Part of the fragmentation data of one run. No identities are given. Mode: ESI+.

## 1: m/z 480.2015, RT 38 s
strong (>30%): 166.086
medium (5-30%): 120.079 167.090 149.059

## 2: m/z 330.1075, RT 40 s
strong (>30%): 149.057 166.087 310.129 330.104 292.116 264.126
medium (5-30%): 311.138 291.094 321.104 120.080 249.086 157.044 129.061 157.133

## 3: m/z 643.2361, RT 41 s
strong (>30%): 643.240
medium (5-30%): 330.105 321.097 524.235 523.192 185.042 303.029 327.083 238.125 313.078 574.201
weak (<5%): 622.109 295.230 337.102

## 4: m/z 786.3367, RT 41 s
strong (>30%): 622.030
medium (5-30%): 623.030 221.100 203.093 143.066 166.083
weak (<5%): 469.058

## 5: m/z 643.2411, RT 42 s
strong (>30%): 643.242
medium (5-30%): 330.107 264.004 640.230 197.082 432.856
weak (<5%): 280.083 282.892 641.334 318.814 443.420 640.735 331.118 503.514

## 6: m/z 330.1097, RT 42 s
strong (>30%): 310.130 330.108 149.058 321.099
medium (5-30%): 292.118 300.097 166.085 240.077 311.133 181.045 249.079 264.117 293.119 243.024

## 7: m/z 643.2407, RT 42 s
strong (>30%): 643.242
medium (5-30%): 330.108 284.114
weak (<5%): 641.009 263.079 481.198 233.083 252.082 325.213 171.113 544.908 275.007 264.129 497.109

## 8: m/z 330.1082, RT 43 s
strong (>30%): 330.108 149.059 310.132
medium (5-30%): 292.121 150.068 321.102 264.128 300.097 211.051 240.075 249.076 319.049 170.995
weak (<5%): 85.023

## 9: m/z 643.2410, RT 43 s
strong (>30%): 643.241
medium (5-30%): 330.108
weak (<5%): 583.226 331.108 334.112 204.093 323.087 240.137 523.187 447.295 640.733 505.853 560.053 247.025

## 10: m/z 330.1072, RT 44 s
strong (>30%): 330.107 149.058 321.101
medium (5-30%): 310.128 292.117 249.082
weak (<5%): 240.069 143.056 229.067 258.104 300.101 220.059 310.162 308.947

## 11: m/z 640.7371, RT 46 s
strong (>30%): 330.113 203.097
medium (5-30%): 221.103 331.110 539.172 368.049 522.540 528.582 328.114 471.857 474.557 622.092 475.021 181.045

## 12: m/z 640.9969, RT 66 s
strong (>30%): 518.024 456.051 539.507 290.884 292.999 334.102 463.181 327.962 338.108 464.196 387.056 480.964 590.929 313.930

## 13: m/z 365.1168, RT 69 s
strong (>30%): 335.098 255.001 317.990 361.272 318.079 237.136 207.110 261.889 302.910 251.039 303.009 296.195 363.253

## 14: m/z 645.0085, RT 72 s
strong (>30%): 645.016 643.238 500.250
medium (5-30%): 493.114 337.058 578.288 641.501 631.263 267.948 458.136 602.027 527.096 425.019 488.782

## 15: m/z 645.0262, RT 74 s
strong (>30%): 643.239 645.028 337.107 509.841 438.498 476.811
medium (5-30%): 419.868 447.912 602.006 641.485 499.895 583.224 589.988 432.952

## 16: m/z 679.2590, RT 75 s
strong (>30%): 365.137 337.106
medium (5-30%): 366.140 221.120 338.102 536.715 622.044 337.146 369.303 477.532 367.139 382.876 605.715 615.388

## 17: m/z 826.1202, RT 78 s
strong (>30%): 622.029
medium (5-30%): 205.097 188.071 623.033

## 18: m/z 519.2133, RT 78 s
strong (>30%): 205.097 188.070
medium (5-30%): 206.100 337.100 362.197 412.967 170.060
weak (<5%): 116.053 189.077 406.665 517.258 187.992 276.892

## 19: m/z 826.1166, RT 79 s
strong (>30%): 622.031
medium (5-30%): 205.098 188.071 623.034 206.098

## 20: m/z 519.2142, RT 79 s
strong (>30%): 205.097 188.071
medium (5-30%): 206.102 189.072 132.078 337.104 374.385 358.066 400.091 288.809 360.871 338.103 449.543
weak (<5%): 159.113

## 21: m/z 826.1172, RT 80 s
strong (>30%): 622.029
medium (5-30%): 205.098 623.035 188.071

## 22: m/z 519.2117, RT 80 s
strong (>30%): 205.097 188.069
medium (5-30%): 189.076 159.092 337.089 146.059 206.101 430.998 187.136
weak (<5%): 151.045 424.279

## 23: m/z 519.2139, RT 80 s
strong (>30%): 205.097 188.069
medium (5-30%): 206.103 189.072
weak (<5%): 337.107

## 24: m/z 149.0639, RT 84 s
strong (>30%): 105.032 106.036 104.994 130.046

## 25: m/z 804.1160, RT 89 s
strong (>30%): 183.100
medium (5-30%): 644.006 184.104 622.039 664.515
weak (<5%): 645.020 503.442

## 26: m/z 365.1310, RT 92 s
strong (>30%): 243.101 163.082 183.105 263.073
medium (5-30%): 180.978 218.056 301.921 298.044 361.794 267.051 299.275 217.075 284.905 338.024

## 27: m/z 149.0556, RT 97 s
strong (>30%): 149.058
medium (5-30%): 105.032
weak (<5%): 132.001 101.982

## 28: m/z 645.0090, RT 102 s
strong (>30%): 645.018 643.240 480.139
medium (5-30%): 538.367 149.056 583.217 582.065 155.102 339.042 602.037 385.086 405.030 643.165 325.861

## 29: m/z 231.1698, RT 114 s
strong (>30%): 231.172
medium (5-30%): 185.177 174.920 116.056 86.099 116.082 160.996 133.108 152.951 117.070 186.958 189.015 212.109 132.097

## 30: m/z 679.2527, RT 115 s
strong (>30%): 365.136 337.102 366.144
medium (5-30%): 338.108 85.022 392.255 366.179 413.147 330.293 337.049 601.904 577.973 604.125 373.086

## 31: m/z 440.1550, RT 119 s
strong (>30%): 440.158 330.105
medium (5-30%): 359.130 387.119 143.066 101.062 426.491 381.192 97.028 221.105 186.088 251.080 318.183 438.197

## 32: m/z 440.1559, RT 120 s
strong (>30%): 440.156
medium (5-30%): 330.110 417.100 353.081
weak (<5%): 400.804 240.074 360.148 127.035 143.069 332.171 337.081 292.133 321.095 363.680

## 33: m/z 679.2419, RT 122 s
strong (>30%): 365.136
medium (5-30%): 337.106 338.113 366.146 279.143 440.156
weak (<5%): 317.103 462.130 560.478 573.639 526.246 364.125 571.598

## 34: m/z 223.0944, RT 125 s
strong (>30%): 223.096
medium (5-30%): 172.122 154.946 200.035 216.968
weak (<5%): 220.821

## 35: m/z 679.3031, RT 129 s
strong (>30%): 365.137 337.106
medium (5-30%): 279.144 143.070 366.138 338.111 185.087 243.123 221.101 85.026 205.096 119.068 280.153 464.445

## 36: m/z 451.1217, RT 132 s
strong (>30%): 451.122
medium (5-30%): 117.074 114.064 203.098 147.110 244.174 408.102 263.050 310.058 212.148 340.228 384.967 257.068 430.144

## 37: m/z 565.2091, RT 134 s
strong (>30%): 159.076 216.136 176.105 346.121
medium (5-30%): 288.143 332.126 565.206 207.079 160.074 177.108
weak (<5%): 390.109

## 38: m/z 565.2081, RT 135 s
strong (>30%): 159.076 176.102 216.134 332.132 565.206 346.125
medium (5-30%): 288.141 390.120 337.112 184.044 177.113 254.152 116.067 323.194

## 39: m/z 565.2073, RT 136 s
strong (>30%): 176.102 159.076 332.129 216.135
medium (5-30%): 565.206 346.123 184.043 288.142 360.073 286.124 333.130 113.997 177.103 337.109

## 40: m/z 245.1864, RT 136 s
strong (>30%): 86.093 245.188
medium (5-30%): 87.097 199.180 207.954 132.094 179.001 193.117 227.182 178.056
weak (<5%): 207.142 132.112 158.967

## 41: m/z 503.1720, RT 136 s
strong (>30%): 501.154 270.090
medium (5-30%): 224.100 346.131 272.102 413.240 317.174 360.190 247.062 417.057 272.159 428.655 126.056 226.114

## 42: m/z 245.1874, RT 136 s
strong (>30%): 86.093 245.189
medium (5-30%): 199.185 84.079 164.065 223.025 185.010 200.162 227.178 162.108 87.094 109.063 163.065 142.056

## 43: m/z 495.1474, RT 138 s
strong (>30%): 495.149
medium (5-30%): 185.080 209.085 337.110 183.079 279.132 197.080 318.048 347.057 186.080
weak (<5%): 188.115 253.290 259.073 390.153

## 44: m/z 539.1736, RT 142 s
strong (>30%): 539.174
medium (5-30%): 181.051 337.111 536.187 494.225
weak (<5%): 259.111 439.243 443.665 333.650 437.251 448.059 171.114 173.092 287.129

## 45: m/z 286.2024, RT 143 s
strong (>30%): 286.203
medium (5-30%): 213.110 195.101 120.076 267.123 227.022 228.133 244.045 85.026 125.096 162.072 113.059 227.126 131.119

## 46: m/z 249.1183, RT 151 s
strong (>30%): 249.117
medium (5-30%): 227.104 205.090
weak (<5%): 93.066 191.026 189.042 137.090 183.076 167.106 204.069 218.093 225.059 184.068 190.040

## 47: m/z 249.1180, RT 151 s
strong (>30%): 249.117
medium (5-30%): 227.104 159.079
weak (<5%): 189.049 183.077 204.078 187.075 161.106 196.082 233.064 209.021 198.020 205.091 133.092

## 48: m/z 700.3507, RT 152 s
strong (>30%): 229.154 700.352 472.207
medium (5-30%): 473.212 343.166 201.120 229.116 230.156 527.161 472.247 227.101 445.210 337.104 216.107

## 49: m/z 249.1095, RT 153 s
strong (>30%): 249.113
medium (5-30%): 146.078 187.075 115.051 141.051 155.106 232.120 240.937 165.052 157.068 156.065 160.076 190.092 216.084

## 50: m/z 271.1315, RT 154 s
strong (>30%): 271.131
medium (5-30%): 249.120 251.081
weak (<5%): 247.030 183.079 233.067 189.132 161.066 196.088 227.122 259.074 179.062 207.054 171.080

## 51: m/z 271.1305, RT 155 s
strong (>30%): 271.132
medium (5-30%): 199.068 189.040 187.974
weak (<5%): 157.122 186.083 249.121 255.137 183.079 233.067 107.048 260.098 163.026 200.032

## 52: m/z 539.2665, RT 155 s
strong (>30%): 539.267
medium (5-30%): 481.262
weak (<5%): 482.266 450.013 461.293 464.450 170.073 276.177 301.104 506.168 478.760 317.683 328.125 494.199

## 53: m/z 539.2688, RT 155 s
strong (>30%): 539.267
medium (5-30%): 337.109
weak (<5%): 381.099 537.252 481.269 355.161 445.732 482.262 209.158 311.169 314.092 523.221 373.155 280.086

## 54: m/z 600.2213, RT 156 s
strong (>30%): 303.172 479.203 180.102 304.171 480.203 356.138
medium (5-30%): 477.184 301.155 478.191 253.143 337.108 289.175 289.149 283.072

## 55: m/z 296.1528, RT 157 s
strong (>30%): 296.152
weak (<5%): 223.080 294.144 151.064 259.099 156.015 240.106 268.176 207.054 183.177 130.068 145.011 218.120 185.070

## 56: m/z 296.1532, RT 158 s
strong (>30%): 296.155
medium (5-30%): 294.149 279.138 177.091
weak (<5%): 214.919 273.970 116.068 117.999 120.079 107.049 275.119 277.828 140.118 278.105

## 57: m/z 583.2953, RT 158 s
strong (>30%): 583.294
medium (5-30%): 267.155 337.105 470.289
weak (<5%): 487.960 357.208 338.093 514.197 281.141 389.672 391.120 472.129 525.286 565.446

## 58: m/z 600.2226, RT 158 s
strong (>30%): 303.173 479.201 480.205 180.100 356.136
medium (5-30%): 283.149 304.177 421.193 481.214 285.025 285.137 156.014 363.077 426.427

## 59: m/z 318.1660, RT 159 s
strong (>30%): 318.167
medium (5-30%): 316.160
weak (<5%): 301.155 150.065 159.093 149.062 315.658 241.081 106.032 105.030 120.043 133.101 301.104 302.150

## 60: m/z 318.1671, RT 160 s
strong (>30%): 318.166
medium (5-30%): 159.088 149.060 301.156 316.166
weak (<5%): 272.278 150.062 166.092 231.056 316.220 155.068 142.065 189.054 182.083

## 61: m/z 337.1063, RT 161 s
strong (>30%): 337.106
weak (<5%): 120.080 144.076 233.166 261.160 223.110 315.155 133.081 335.148 263.160 149.035 257.163 120.043 315.658

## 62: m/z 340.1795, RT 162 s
strong (>30%): 340.179
medium (5-30%): 338.108 163.074
weak (<5%): 338.171 89.056 169.038 133.083 337.171 337.677 149.129 229.159 284.023 316.155 319.716

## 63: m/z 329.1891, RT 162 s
strong (>30%): 89.057 177.112 166.090 188.101 133.084 149.060
medium (5-30%): 144.075 329.185 173.076 283.178 134.089 178.117 130.062 205.072

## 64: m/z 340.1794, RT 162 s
strong (>30%): 340.180 338.110
weak (<5%): 163.077 337.672 181.047 129.101 324.201 338.340 129.049 229.115 338.175 105.033 246.946 307.680

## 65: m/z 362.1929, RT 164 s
strong (>30%): 362.192
weak (<5%): 89.058 199.096 359.693 163.075 203.080 245.016 306.157 164.077 239.084 260.087 275.137 155.068 188.069

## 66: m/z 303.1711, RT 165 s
strong (>30%): 180.099
medium (5-30%): 303.171 132.030 124.072 181.106 174.116 258.111 261.018 279.037 167.070 229.136 125.079 202.988 241.137

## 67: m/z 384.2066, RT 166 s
strong (>30%): 384.205
weak (<5%): 382.197 381.700 373.726 144.075 89.057 166.090 133.086 373.219 382.700 209.147 232.128 143.105 257.079

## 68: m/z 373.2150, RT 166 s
strong (>30%): 89.056 166.090 144.076 188.103 133.085 177.111 149.056
medium (5-30%): 221.148 107.067 228.023 90.060 216.113 283.175 293.250

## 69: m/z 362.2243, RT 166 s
strong (>30%): 89.056 133.082 124.080 155.103
medium (5-30%): 177.115 102.064 299.135 243.150 116.103 163.075 173.146 345.173 228.029 80.052

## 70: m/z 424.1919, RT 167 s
strong (>30%): 303.171 180.102
medium (5-30%): 304.176
weak (<5%): 181.105

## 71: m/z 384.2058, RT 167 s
strong (>30%): 384.206
medium (5-30%): 89.057 107.043 382.207 166.086
weak (<5%): 184.178 381.694 144.077 259.097 332.119 279.161 315.103 251.168 215.144

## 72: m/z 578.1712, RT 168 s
strong (>30%): 534.185 301.102 328.111 578.169 535.187
medium (5-30%): 239.117 337.114 267.112 302.104 329.121 255.115 533.137 229.102 261.078

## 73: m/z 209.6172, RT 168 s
strong (>30%): 85.025 124.074 125.095 86.986 95.084 197.088
medium (5-30%): 137.078 106.040 83.084 97.105 149.055 171.071 191.084 192.068

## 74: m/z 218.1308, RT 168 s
strong (>30%): 86.986 195.129 85.026 104.997
medium (5-30%): 213.115 210.116 144.098 153.127 105.037 137.096 197.012 214.109 196.131 162.115

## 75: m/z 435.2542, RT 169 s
strong (>30%): 435.253
medium (5-30%): 255.160 256.162 414.195
weak (<5%): 89.062 144.101 171.140 359.155 246.072 274.144 268.110 245.086 363.126 416.715

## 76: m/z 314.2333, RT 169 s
strong (>30%): 149.058 314.233
medium (5-30%): 150.062 245.069 263.082 227.062 226.088 85.026
weak (<5%): 209.050 107.046 105.032 264.078

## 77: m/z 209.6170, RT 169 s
strong (>30%): 149.057 125.095 97.098 111.087 189.113 145.028 157.113 181.078
medium (5-30%): 125.983 199.080 85.025 144.060 208.110 182.094

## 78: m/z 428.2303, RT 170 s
strong (>30%): 428.230
medium (5-30%): 232.130 180.101 417.732 280.073 386.989 425.736 408.194 166.089 405.198 300.101 124.078
weak (<5%): 187.029 113.071

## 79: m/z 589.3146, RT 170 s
strong (>30%): 589.312
medium (5-30%): 586.290 578.321 89.055 277.096 437.246 133.083 265.167 355.226 586.805 473.690 229.158 537.069 188.078

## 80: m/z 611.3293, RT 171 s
strong (>30%): 611.326
medium (5-30%): 608.317 609.317 608.822 133.084 609.818 608.389 298.108 337.100 438.237 267.173 297.129 321.050 279.110

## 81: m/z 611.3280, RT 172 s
strong (>30%): 611.323
medium (5-30%): 608.329 365.128 600.330 137.057 440.100 608.823 609.326 593.250 609.356 214.132 382.224 381.697 181.057

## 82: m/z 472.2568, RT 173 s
strong (>30%): 472.256
medium (5-30%): 229.151 469.748 349.163 470.250 469.253
weak (<5%): 404.044 230.171 285.134 398.213 449.715 396.160 134.089 156.077

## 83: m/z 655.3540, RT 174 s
strong (>30%): 655.348 337.106
medium (5-30%): 338.107 652.343 652.842 653.339 133.086 339.119 221.139 644.357 206.115 191.076 89.054 637.253

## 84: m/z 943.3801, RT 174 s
strong (>30%): 943.377 941.366 519.202 767.347
medium (5-30%): 343.173 768.349 695.215 466.232 344.166 696.237 590.325 765.326 459.804 398.093

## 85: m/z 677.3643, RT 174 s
strong (>30%): 677.365 365.137
medium (5-30%): 337.099 133.085 674.354 89.056 674.857 365.191 666.368 299.143 659.244 544.301 87.038 221.096

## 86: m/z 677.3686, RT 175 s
strong (>30%): 677.365 365.136 337.103 674.353
medium (5-30%): 674.855 666.872 338.108 675.382 666.374 366.138 675.334 133.089 675.841 177.115

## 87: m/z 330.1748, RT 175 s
strong (>30%): 330.174 149.058
medium (5-30%): 284.171 301.119 239.140 185.137 267.168 268.085 256.831 251.077 216.059 148.042 82.993 131.114

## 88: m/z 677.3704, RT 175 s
strong (>30%): 677.362 365.139 337.098 674.368
medium (5-30%): 338.105 674.269 674.869 195.128 133.086 215.137 177.120 654.237 254.144 316.185

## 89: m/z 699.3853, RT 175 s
strong (>30%): 699.379
medium (5-30%): 696.367 696.880 347.010 688.384 688.889 697.371 177.111
weak (<5%): 221.153 305.152 133.083 209.150 448.153 689.382

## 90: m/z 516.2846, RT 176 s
strong (>30%): 516.285
medium (5-30%): 514.273 307.146 261.100 247.122 287.139 472.259 462.269 375.179 493.282 498.288 275.129 351.074 89.052

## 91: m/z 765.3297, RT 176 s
strong (>30%): 519.199 765.331 520.200
medium (5-30%): 763.319 642.263 641.266 343.166
weak (<5%): 643.277 589.302 365.016

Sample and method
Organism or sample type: Homo sapiens
Acquired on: maXis
Sample: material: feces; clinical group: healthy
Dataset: DrugMetabolism
Keywords: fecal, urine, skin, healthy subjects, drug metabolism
